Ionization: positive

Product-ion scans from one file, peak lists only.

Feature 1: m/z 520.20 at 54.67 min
vs [50-100%]: [520.200]
